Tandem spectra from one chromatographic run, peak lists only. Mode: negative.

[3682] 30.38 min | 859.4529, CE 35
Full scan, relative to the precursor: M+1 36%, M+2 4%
#mass/charge;Height
386.0324;57
426.2701;71
454.2391;68
511.2859;131
598.3115;53
599.3660;56
600.7307;56
678.0735;80
678.8936;98
693.7581;54
699.4167;47
700.3794;52
712.3320;59
716.8286;65
730.2982;348
743.3235;53
747.5186;63
761.3734;999
779.2974;123
792.9255;59
797.3969;151
811.1141;72
815.2910;313
823.3879;215
824.0564;70
837.0555;181
840.6313;242
841.4718;898

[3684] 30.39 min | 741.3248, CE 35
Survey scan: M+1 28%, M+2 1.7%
#mass/charge;Height
238.1730;999
245.1475;174
256.2645;275
259.0628;102
295.2206;98
322.3576;266
356.2477;865
366.3926;447
374.2980;179
383.4194;312
384.2704;258
485.2556;176
502.3724;445
513.4431;114
534.4637;224
547.4633;76
578.3682;81
582.3074;603
626.3207;435
630.4329;87
669.5312;61
675.3342;162
679.3990;142
697.5440;212
710.3072;85
723.2168;593
724.3870;908
731.9650;61

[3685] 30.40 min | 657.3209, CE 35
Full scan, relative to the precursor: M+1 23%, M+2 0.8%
#mass/charge;Height
267.3218;64
285.2155;193
382.3297;113
510.2900;117
511.3264;31
528.3572;999
638.4267;40
639.3263;54
640.4656;55

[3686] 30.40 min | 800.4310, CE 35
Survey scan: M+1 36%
#mass/charge;Height
242.1671;88
250.1759;50
259.1610;82
352.2242;55
356.2181;252
451.3970;32
484.3141;59
502.3731;999
548.4810;108
557.4014;190
601.4821;47
650.5079;31
694.4131;74
739.5807;40
781.6557;41
782.4936;213

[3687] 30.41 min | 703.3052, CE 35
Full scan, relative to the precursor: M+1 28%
#mass/charge;Height
655.5019;91
685.3506;999

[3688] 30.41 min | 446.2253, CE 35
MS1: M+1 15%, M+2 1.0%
#mass/charge;Height
217.1387;97
285.1151;43
372.3297;158
373.3010;35
402.3127;379
403.3167;70
416.3181;999
417.3712;228
428.3023;106

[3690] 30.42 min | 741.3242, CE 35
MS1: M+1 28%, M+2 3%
#mass/charge;Height
238.2543;999
245.1043;152
256.1504;430
258.9243;71
322.2789;190
339.3382;80
356.2592;882
366.2577;420
374.1996;124
383.2901;492
384.3138;357
436.3703;64
485.4271;71
490.4206;72
502.3351;432
513.4905;137
534.3807;237
582.3801;419
595.2608;60
612.9528;110
626.4057;423
675.4286;193
679.4279;179
697.4858;310
722.8818;179
723.5914;562
724.4202;779
731.6653;66

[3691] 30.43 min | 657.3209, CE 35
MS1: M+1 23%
#mass/charge;Height
267.2146;75
285.2250;178
382.2136;121
510.3061;106
511.3998;41
528.4244;999
638.4152;45
639.4237;47
640.4600;47

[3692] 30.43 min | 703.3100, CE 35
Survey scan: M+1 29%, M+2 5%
#mass/charge;Height
655.4125;93
685.3492;999

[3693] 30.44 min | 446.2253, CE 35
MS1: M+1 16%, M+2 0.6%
#mass/charge;Height
187.1305;33
217.1566;78
285.1421;34
297.1672;30
372.2861;162
373.2767;45
402.2867;363
403.3070;68
416.2870;999
417.3925;244
428.2351;101

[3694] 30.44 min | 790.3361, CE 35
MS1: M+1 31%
#mass/charge;Height
724.4288;33
742.3926;255
745.4652;35
754.3916;86
760.5293;49
771.5323;205
772.4161;999

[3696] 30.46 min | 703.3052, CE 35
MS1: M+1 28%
#mass/charge;Height
655.4028;94
685.3542;999

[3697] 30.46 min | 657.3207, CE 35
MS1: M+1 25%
#mass/charge;Height
267.2780;66
285.2362;190
382.3400;119
510.2809;91
511.3109;40
528.3289;999
638.3581;33
639.4186;31
640.4242;51

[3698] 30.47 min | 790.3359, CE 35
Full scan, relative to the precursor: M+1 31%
#mass/charge;Height
574.4471;32
724.3525;36
742.4944;256
745.4457;46
754.3506;92
760.5145;49
771.4127;214
772.4009;999

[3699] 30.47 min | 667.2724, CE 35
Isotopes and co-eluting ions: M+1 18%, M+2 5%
#mass/charge;Height
242.1815;46
256.0943;38
282.2574;37
330.2730;139
396.4011;33
410.3654;148
440.2656;759
569.3287;999
648.2410;62
649.2742;35

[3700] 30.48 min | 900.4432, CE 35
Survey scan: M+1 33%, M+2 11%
#mass/charge;Height
484.3651;40
708.4109;47
726.4105;130
768.5249;48
785.5750;46
847.3870;50
858.5964;93
864.4383;54
865.5140;371
866.5256;68
882.4924;517
883.4645;999

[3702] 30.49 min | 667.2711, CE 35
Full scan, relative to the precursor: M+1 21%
#mass/charge;Height
242.1375;35
256.2080;43
282.2312;34
330.3295;190
396.4274;40
410.3653;138
440.2789;716
569.3227;999
648.1900;62
649.2791;43

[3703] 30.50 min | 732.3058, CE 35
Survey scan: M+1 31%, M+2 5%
#mass/charge;Height
369.2201;56
467.2072;92
652.4799;76
696.4371;41
714.3131;999

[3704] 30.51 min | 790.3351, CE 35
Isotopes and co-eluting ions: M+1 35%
#mass/charge;Height
727.3316;37
728.4022;41
742.4506;192
745.4446;89
746.4894;31
753.3348;32
754.4038;92
760.5457;47
771.3658;465
772.3881;999

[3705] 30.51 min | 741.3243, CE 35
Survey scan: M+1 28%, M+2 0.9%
#mass/charge;Height
238.1833;999
239.2437;197
245.0056;150
256.1405;289
295.2300;93
322.2974;163
356.2307;635
357.3178;161
366.1469;578
374.1614;185
375.3539;91
383.3145;204
384.3158;296
485.1826;122
502.4274;350
503.4670;174
513.4266;132
582.3820;259
583.5004;157
626.3634;322
627.3829;110
676.4296;100
680.4803;140
697.2825;102
698.3723;179
723.3983;399
724.3432;804
725.4007;440

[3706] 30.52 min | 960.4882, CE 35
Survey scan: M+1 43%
#mass/charge;Height
420.4333;215
424.3220;43
442.3462;95
491.4495;47
509.3591;47
521.2999;75
522.2899;51
526.4229;35
534.3734;43
539.3278;129
556.4299;61
574.3646;113
693.5114;83
912.4767;119
930.4848;999
938.4473;39
941.6098;116
942.5215;778
943.5559;192

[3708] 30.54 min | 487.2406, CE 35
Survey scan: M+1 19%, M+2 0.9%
#mass/charge;Height
340.2489;370
358.2097;602
469.2833;999
470.1372;31

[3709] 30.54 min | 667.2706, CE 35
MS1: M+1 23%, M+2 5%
#mass/charge;Height
242.1752;43
256.1776;44
330.3127;168
396.3628;36
410.2557;142
440.2662;778
569.3936;999

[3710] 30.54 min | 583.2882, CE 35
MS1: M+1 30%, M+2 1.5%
#mass/charge;Height
179.0790;154
194.0353;242
195.0789;43
238.2299;733
256.1596;34
257.1925;92
273.2183;39
290.1927;132
292.3099;314
307.1855;206
308.2997;119
327.1184;45
347.3490;59
374.2710;229
401.3417;45
403.2676;60
418.3028;791
420.2969;35
454.3634;196
477.2836;30
521.3815;45
522.4364;177
539.4842;374
565.2969;138
566.3607;999

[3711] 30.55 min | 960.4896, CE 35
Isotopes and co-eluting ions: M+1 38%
#mass/charge;Height
420.3290;283
424.4033;54
442.2141;111
491.3776;37
504.4733;39
509.4215;74
521.3130;61
522.3301;66
534.3523;71
539.3019;124
556.3420;85
574.3654;143
693.4574;99
903.5016;31
912.6555;128
915.5352;44
916.4898;45
930.0711;139
930.6922;999
938.2635;42
941.5205;244
942.5566;822
943.6376;179

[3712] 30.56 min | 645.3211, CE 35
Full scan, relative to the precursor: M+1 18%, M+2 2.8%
#mass/charge;Height
571.4243;37
601.3696;999
627.4517;37

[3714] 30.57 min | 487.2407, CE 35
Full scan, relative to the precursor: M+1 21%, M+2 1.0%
#mass/charge;Height
340.2736;305
358.2739;533
469.2885;999

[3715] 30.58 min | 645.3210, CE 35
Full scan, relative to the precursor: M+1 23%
#mass/charge;Height
571.4769;37
601.3785;999
627.3851;36

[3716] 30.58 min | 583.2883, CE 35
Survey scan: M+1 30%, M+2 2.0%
#mass/charge;Height
164.0365;34
179.0990;234
194.0750;302
195.0653;115
238.1443;999
257.1679;107
273.2282;49
275.0701;60
290.2592;125
292.2343;268
307.1668;195
308.2202;138
327.1199;64
347.2877;57
374.3096;227
400.2233;51
403.3653;106
408.3405;35
418.2892;802
435.3572;42
454.4254;225
521.5654;65
522.4419;129
539.3428;485
565.4029;222
566.4705;957

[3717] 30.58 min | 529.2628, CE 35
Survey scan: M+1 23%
#mass/charge;Height
240.1428;85
241.1797;46
337.1636;31
339.2700;31
396.2855;128
397.2427;38
414.3032;162
493.2812;78
494.3117;33
511.2676;999
512.3189;130

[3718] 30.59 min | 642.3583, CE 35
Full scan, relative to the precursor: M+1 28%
#mass/charge;Height
399.3751;47
468.3130;44
479.4047;61
486.4216;48
496.4886;183
513.4859;31
582.5043;67
600.4393;101
624.4570;999
625.4006;64

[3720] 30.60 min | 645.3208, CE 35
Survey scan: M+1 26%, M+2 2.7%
#mass/charge;Height
571.5036;44
601.3761;999
627.4250;33

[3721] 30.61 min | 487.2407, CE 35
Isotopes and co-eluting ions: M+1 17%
#mass/charge;Height
340.2532;327
358.2617;527
469.2912;999

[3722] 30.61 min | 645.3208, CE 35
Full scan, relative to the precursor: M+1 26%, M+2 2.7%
#mass/charge;Height
571.4908;33
601.4099;999
602.3635;332
627.3677;32

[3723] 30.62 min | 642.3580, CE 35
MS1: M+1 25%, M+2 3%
#mass/charge;Height
399.2836;48
468.3894;49
479.4561;59
486.4683;57
496.4559;181
513.4012;36
582.4079;76
600.4071;93
624.4245;999
625.4692;78

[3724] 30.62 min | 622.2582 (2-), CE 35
#mass/charge;Height
369.2918;51
467.2786;57
577.4761;242
578.4214;87
582.5114;50
591.5133;117
595.6308;33
600.4246;70
604.4687;959
613.4009;999
741.3920;69
759.3403;68
857.4434;67

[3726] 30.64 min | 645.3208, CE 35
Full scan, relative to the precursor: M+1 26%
#mass/charge;Height
571.4957;32
601.4545;999
602.4026;285
627.3362;34

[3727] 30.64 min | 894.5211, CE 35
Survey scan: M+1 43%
#mass/charge;Height
281.1426;141
298.2423;52
315.2908;33
353.2714;76
370.3106;54
393.4190;39
394.2290;38
427.4323;96
479.3264;69
483.4393;156
523.2859;58
540.3340;158
651.4672;32
669.4700;347
677.5505;37
765.5718;99
766.5527;49
876.5181;999
877.5876;108

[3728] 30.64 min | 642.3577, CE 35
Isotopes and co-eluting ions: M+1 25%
#mass/charge;Height
399.4852;37
468.3865;52
479.4517;72
486.4484;56
496.3836;204
513.4079;38
582.5313;76
600.4678;79
606.4368;33
624.4227;999
625.4810;87

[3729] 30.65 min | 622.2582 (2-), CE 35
#mass/charge;Height
369.2851;51
467.2486;47
577.4932;340
578.4771;119
591.5159;147
600.3651;55
604.5404;956
613.4938;999
741.4684;84
742.4136;35
759.5358;56
857.4678;42

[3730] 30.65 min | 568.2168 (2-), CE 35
#mass/charge;Height
519.4370;308
547.4261;39
553.4803;36
559.6071;60
752.4149;113
753.4748;73
881.4379;48
1039.4771;378
1040.4929;187
1057.5288;999
1058.6034;559

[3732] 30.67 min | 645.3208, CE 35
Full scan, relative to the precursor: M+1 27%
#mass/charge;Height
571.4678;32
601.4292;999
602.3891;403
627.3755;36

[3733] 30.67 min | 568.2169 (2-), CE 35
#mass/charge;Height
519.4613;299
547.2827;46
553.4550;42
559.5137;58
752.3932;95
753.5599;37
881.4307;45
1039.4961;412
1040.5962;209
1057.5614;999
1058.5210;527

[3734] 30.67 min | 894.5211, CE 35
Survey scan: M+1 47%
#mass/charge;Height
281.1779;157
298.3159;47
315.2786;31
350.3790;34
353.1975;78
370.3646;60
393.3887;74
427.3204;222
479.4287;83
483.4529;123
522.3976;31
523.4106;44
540.4598;182
651.5034;63
669.4142;493
670.4230;33
677.4675;38
765.5141;140
766.5467;50
823.6406;39
876.5570;999
877.5836;165

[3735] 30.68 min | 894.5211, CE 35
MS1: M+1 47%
#mass/charge;Height
281.1899;177
298.2108;45
353.3703;80
362.4422;31
370.2802;71
393.3651;39
394.3655;41
427.3373;155
479.3407;110
480.4644;34
483.3317;137
522.5827;38
523.4024;51
540.4229;157
541.5215;54
651.3027;73
669.4688;491
670.4260;143
677.4510;54
721.5765;33
765.4858;90
766.5452;105
823.6747;37
876.5649;999
877.5771;546
878.6312;42

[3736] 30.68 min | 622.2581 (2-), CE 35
#mass/charge;Height
369.3822;52
467.2827;51
577.4482;574
578.4444;203
582.4022;61
591.3552;78
600.4266;50
604.3641;699
604.9965;228
613.4322;999
741.3699;70
759.3937;63
857.4001;73

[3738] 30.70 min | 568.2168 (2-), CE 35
#mass/charge;Height
519.3920;376
553.3494;33
559.5456;69
752.5026;118
753.5450;55
881.4636;57
882.5340;31
1039.5128;393
1040.5861;234
1057.5015;999
1058.5745;485

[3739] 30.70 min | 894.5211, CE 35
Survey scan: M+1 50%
#mass/charge;Height
281.2082;137
298.2838;58
350.3131;42
353.2495;48
370.3293;105
393.3779;58
427.4211;189
479.3862;119
483.4504;204
522.3698;35
523.2645;61
540.4634;153
651.4371;35
669.4119;495
677.6323;39
765.4622;126
766.4705;65
823.5276;58
876.5498;999
877.6359;149

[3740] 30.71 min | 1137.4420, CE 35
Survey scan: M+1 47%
#mass/charge;Height
752.4691;239
796.4945;34
863.5013;59
881.4535;141
890.5016;47
1021.4822;105
1022.4996;65
1039.5007;999
1095.4072;63
1119.5070;77
1120.5200;51

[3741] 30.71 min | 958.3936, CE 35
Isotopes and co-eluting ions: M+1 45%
#mass/charge;Height
644.5163;64
662.5068;73
669.5369;126
687.5984;63
701.4969;122
713.4273;566
731.4138;209
842.4125;34
860.4111;999

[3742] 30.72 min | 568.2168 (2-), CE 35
#mass/charge;Height
519.5028;281
520.4072;37
547.3974;67
553.2541;32
559.2623;82
752.4511;83
753.5314;47
881.4528;61
1039.3945;350
1040.5088;222
1041.4658;83
1057.5319;999
1058.5208;458
1059.5229;206

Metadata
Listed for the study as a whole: food metagenome, blank sample
MS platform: LTQ-FT (Thermo Fisher Scientific)
This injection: organism: food metagenome; food: Cheeses (processed)
Title: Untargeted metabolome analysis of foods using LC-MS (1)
